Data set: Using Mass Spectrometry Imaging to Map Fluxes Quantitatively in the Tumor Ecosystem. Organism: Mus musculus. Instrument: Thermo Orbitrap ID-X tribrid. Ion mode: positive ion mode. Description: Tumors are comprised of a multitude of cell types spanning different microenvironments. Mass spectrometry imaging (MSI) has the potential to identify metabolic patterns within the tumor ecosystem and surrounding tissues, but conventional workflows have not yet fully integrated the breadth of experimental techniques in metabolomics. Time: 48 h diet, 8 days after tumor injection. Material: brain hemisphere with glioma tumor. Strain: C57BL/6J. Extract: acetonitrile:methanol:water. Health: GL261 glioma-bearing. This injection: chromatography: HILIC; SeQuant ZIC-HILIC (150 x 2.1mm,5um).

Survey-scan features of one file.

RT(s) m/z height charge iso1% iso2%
220 95.049 7.7e3 - - -
220 227.139 6.8e3 - - -
220 829.695 6.8e3 - - -
220 77.039 5.9e3 - - -
220 200.128 5.8e3 - - -
220 166.079 5.4e3 - - -
220 131.048 5.3e3 - - -
220 403.232 5.0e3 - - -
220 190.086 4.7e3 - - -
220 96.044 3.9e3 - - -
220 183.101 3.7e3 - - -
220 144.065 3.6e3 - - -
220 599.980 3.5e3 - - -
220 128.107 3.2e3 - - -
220 195.088 3.0e3 - - -
220 250.051 2.8e3 - - -
222 276.180 2.3e4 - - -
222 762.598 1.9e4 - - -
222 86.060 8.3e3 - - -
222 103.075 7.7e3 - - -
222 404.218 7.0e3 - - -
222 123.964 6.2e3 - - -
222 90.021 5.9e3 - - -
222 729.590 5.5e3 - - -
222 809.587 5.5e3 - - -
222 158.064 4.9e3 - - -
222 231.170 4.4e3 - - -
222 642.418 4.4e3 - - -
222 194.117 4.3e3 - - -
222 180.102 4.3e3 - - -
222 625.551 2.4e3 - - -
224 212.092 5.4e4 - - -
224 80.049 3.5e4 - - -
224 139.050 1.6e4 - - -
224 80.045 6.9e3 - - -
224 138.049 6.6e3 - - -
224 125.107 4.7e3 - - -
224 189.123 3.2e3 - - -
224 106.086 3.0e3 - - -
224 383.217 2.4e3 - - -
226 112.049 5.8e4 - - -
226 121.966 1.4e4 - - -
226 88.112 1.4e4 - - -
226 100.076 9.9e3 - - -
226 123.100 7.8e3 - - -
226 413.141 5.1e3 - - -
226 151.096 4.9e3 - - -
226 439.205 4.5e3 - - -
226 420.197 2.7e3 - - -
226 124.059 2.5e3 - - -
226 163.075 2.5e3 - - -
226 159.113 2.4e3 - - -
228 111.055 3.1e4 - - -
228 81.044 2.9e4 - - -
228 138.091 2.2e4 - - -
228 305.303 2.0e4 - - -
228 234.077 1.7e4 - - -
228 114.091 1.7e4 - - -
228 144.980 1.5e4 - - -
228 113.054 1.3e4 - - -
228 106.052 1.3e4 - - -
228 228.098 1.1e4 - - -
228 158.154 1.0e4 - - -
228 104.069 9.2e3 - - -
228 310.176 8.6e3 - - -
228 469.938 8.5e3 - - -
228 188.070 7.3e3 - - -
228 233.914 6.9e3 - - -
228 95.024 6.8e3 - - -
228 162.112 6.8e3 - - -
228 107.060 6.5e3 - - -
228 304.294 6.5e3 - - -
228 455.188 5.8e3 - - -
228 240.142 5.1e3 - - -
228 298.096 5.0e3 - - -
228 222.149 5.0e3 - - -
228 121.039 4.9e3 - - -
228 203.139 4.8e3 - - -
228 72.081 4.7e3 - - -
228 217.034 3.4e3 - - -
228 138.066 2.8e3 - - -
228 692.601 2.8e3 - - -
228 192.050 2.3e3 - - -
230 104.071 6.8e4 1 5 -
230 83.060 1.2e4 - - -
230 145.049 9.5e3 - - -
230 129.066 5.2e3 - - -
230 90.055 4.9e3 - - -
230 235.913 4.2e3 - - -
230 154.086 3.5e3 - - -
230 147.076 3.3e3 - - -
230 82.052 3.2e3 - - -
230 202.228 2.8e3 - - -
232 212.092 7.6e4 1 10 -
232 127.073 5.3e4 - - -
232 194.084 5.2e4 - - -
232 126.066 1.1e4 - - -
232 131.118 7.8e3 - - -
232 184.064 7.4e3 - - -
232 80.045 7.1e3 - - -
232 90.021 6.3e3 - - -
232 191.110 5.4e3 - - -
232 334.113 4.5e3 - - -
232 257.149 4.3e3 - - -
232 267.097 3.6e3 - - -
232 256.300 2.7e3 - - -
234 262.160 4.0e4 - - -
234 763.603 9.2e3 - - -
234 153.041 5.3e3 - - -
237 255.108 4.0e4 - - -
237 85.027 2.9e4 - - -
237 202.180 1.8e4 - - -
237 657.234 1.5e4 - - -
237 145.133 1.3e4 - - -
239 688.155 6.7e4 - - -
239 105.045 6.1e4 - - -
239 104.037 5.2e4 - - -
239 80.049 5.0e4 - - -
239 119.083 3.8e4 - - -
239 121.086 1.7e4 - - -
239 140.068 1.7e4 - - -
239 106.052 1.5e4 - - -
239 352.123 1.3e4 - - -
239 243.170 1.0e4 - - -
241 132.100 3.3e4 - - -
241 90.091 1.1e4 - - -
243 85.028 7.4e4 - - -
243 204.106 2.3e4 - - -
243 204.149 1.5e4 - - -
243 93.045 1.1e4 - - -
243 95.060 9.8e3 - - -
245 102.128 5.3e4 - - -
245 119.083 3.8e4 - - -
245 138.091 2.5e4 - - -
245 110.034 2.3e4 - - -
245 116.143 2.3e4 - - -
247 162.075 6.7e4 - - -
247 204.113 5.6e4 - - -
247 213.098 4.4e4 - - -
247 148.060 2.1e4 - - -
247 204.097 1.5e4 - - -
247 102.055 1.4e4 - - -
248 130.050 4.2e4 - - -
248 480.175 2.0e4 - - -
248 186.112 1.7e4 - - -
248 132.056 1.5e4 - - -
248 137.035 1.4e4 - - -
250 327.141 5.1e4 - - -
250 116.070 2.7e4 - - -
250 119.034 1.5e4 - - -
250 130.086 1.4e4 - - -
252 175.071 4.8e4 - - -
252 84.044 4.7e4 - - -
252 190.107 4.0e4 - - -
252 145.050 3.7e4 - - -
252 104.037 3.6e4 - - -
252 80.049 3.0e4 - - -
252 307.044 3.0e4 - - -
252 139.098 1.8e4 - - -
252 155.010 1.7e4 - - -
252 203.085 1.6e4 - - -
252 762.598 1.5e4 - - -
252 382.146 1.1e4 - - -
254 158.044 5.4e4 - - -
254 152.056 3.8e4 - - -
254 116.143 1.9e4 - - -
254 782.569 1.4e4 - - -
254 792.554 1.1e4 - - -
254 599.090 6.0e3 - - -
256 179.040 2.1e4 - - -
256 177.043 2.0e4 - - -
256 118.065 8.2e3 - - -
257 136.062 6.2e4 - - -
257 197.053 4.4e4 - - -
257 147.076 2.5e4 - - -
257 218.139 2.2e4 - - -
257 306.166 2.0e4 - - -
257 400.182 1.9e4 - - -
257 209.092 1.7e4 - - -
257 157.061 1.7e4 - - -
257 129.066 1.3e4 - - -
257 176.075 1.2e4 - - -
257 195.122 6.5e3 - - -
257 191.111 6.3e3 - - -
257 112.039 5.9e3 - - -
257 193.133 3.3e3 - - -
259 123.055 4.2e4 - - -
259 87.100 3.0e4 - - -
259 261.144 1.8e4 - - -
259 138.091 1.7e4 - - -
259 69.070 1.5e4 - - -
259 218.113 1.1e4 - - -
259 127.050 1.0e4 - - -
259 372.036 9.4e3 - - -
259 90.091 9.0e3 - - -
259 86.060 8.3e3 - - -
259 272.197 5.8e3 - - -
259 133.099 5.6e3 - - -
259 146.027 3.4e3 - - -
259 101.071 3.1e3 - - -
